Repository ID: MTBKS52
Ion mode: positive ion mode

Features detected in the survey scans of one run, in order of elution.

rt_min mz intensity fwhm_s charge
15.89 672.644 2.6e1 4 -
15.89 547.489 2.2e1 4 -
15.89 365.109 1.3e1 3 -
15.90 622.623 5.5e1 22 -
15.90 632.605 4.8e1 14 -
15.90 548.518 4.3e1 5 -
15.90 313.264 3.2e1 4 -
15.90 186.983 3.1e1 5 -
15.90 101.506 1.9e1 10 -
15.91 606.588 6.9e1 7 -
15.91 594.587 6.6e1 7 -
15.91 541.555 2.1e1 6 -
15.91 703.688 2.1e1 4 -
15.91 445.311 1.8e1 9 -
15.91 478.438 1.4e1 6 -
15.91 566.560 7.0e1 11 -
15.91 624.631 5.4e1 9 -
15.91 562.530 4.7e1 3 -
15.91 522.504 4.6e1 6 -
15.91 553.548 3.4e1 4 -
15.91 642.603 2.9e1 5 -
15.91 498.494 2.6e1 7 -
15.91 506.467 2.3e1 6 -
15.91 136.023 1.6e1 14 -
15.91 436.361 1.3e1 4 -
15.91 632.426 1.3e1 4 -
15.92 143.960 5.9e1 11 -
15.92 599.405 4.7e1 6 -
15.92 511.502 2.0e1 5 -
15.93 602.562 4.5e1 14 -
15.93 581.566 4.3e1 4 -
15.93 600.421 3.9e1 11 -
15.93 690.685 3.1e1 10 -
15.93 561.502 2.8e1 5 -
15.93 482.469 2.7e1 6 -
15.93 339.181 2.6e1 3 -
15.93 715.203 2.1e1 4 -
15.93 686.657 2.1e1 6 -
15.93 492.451 2.0e1 3 -
15.94 652.653 4.1e1 6 -
15.94 589.529 2.8e1 5 -
15.94 570.593 2.7e1 8 -
15.94 103.958 2.0e1 27 -
15.94 662.438 1.9e1 6 -
15.94 720.701 1.5e1 4 -
15.94 217.104 1.4e1 4 -
15.95 618.592 6.6e1 7 -
15.95 550.528 6.3e1 13 -
15.95 582.587 6.3e1 9 -
15.95 696.642 2.1e1 3 -
15.95 547.496 2.0e1 4 -
15.96 737.471 6.5e1 7 1
15.96 630.581 5.1e1 13 -
15.96 574.524 4.9e1 15 -
15.96 666.674 2.6e1 2 -
15.96 598.613 2.5e1 12 -
15.96 763.522 1.7e1 4 -
15.97 737.480 5.0e1 8 -
15.97 567.565 4.5e1 8 -
15.97 524.518 4.3e1 7 -
15.97 548.511 4.1e1 5 -
15.97 549.508 3.1e1 12 -
15.97 621.606 3.0e1 8 -
15.97 182.192 2.8e1 15 -
15.97 633.598 2.8e1 6 -
15.97 339.349 2.8e1 5 -
15.97 533.479 2.3e1 4 -
15.97 165.992 1.7e1 7 -
15.97 611.618 1.7e1 5 -
15.97 611.452 4.1e1 6 -
15.97 577.539 3.6e1 5 -
15.97 773.513 3.6e1 2 -
15.97 649.648 3.5e1 9 -
15.97 520.484 3.2e1 9 -
15.97 539.528 3.2e1 4 -
15.97 573.500 3.0e1 5 -
15.97 101.011 1.6e1 3 -
15.98 562.520 5.0e1 5 -
15.98 938.580 4.6e1 12 1
15.98 496.475 3.7e1 4 -
15.98 674.662 3.5e1 3 -
15.98 508.471 3.0e1 5 -
15.98 692.684 2.5e1 7 -
15.98 629.577 1.7e1 5 -
15.98 733.541 1.6e1 5 -
15.99 522.493 3.9e1 5 -
15.99 595.582 3.2e1 8 -
15.99 658.627 2.9e1 4 -
15.99 569.583 2.5e1 6 -
15.99 284.912 2.0e1 6 -
15.99 527.536 1.7e1 3 -
16.00 406.335 6.7e1 8 -
16.00 634.623 5.7e1 13 -
16.00 546.494 3.1e1 7 -
16.00 589.551 2.8e1 8 -
16.00 500.517 1.5e1 3 -
16.01 552.549 6.3e1 4 -
16.01 576.544 6.3e1 10 1
16.01 538.534 5.6e1 5 -
16.01 616.569 4.0e1 6 -
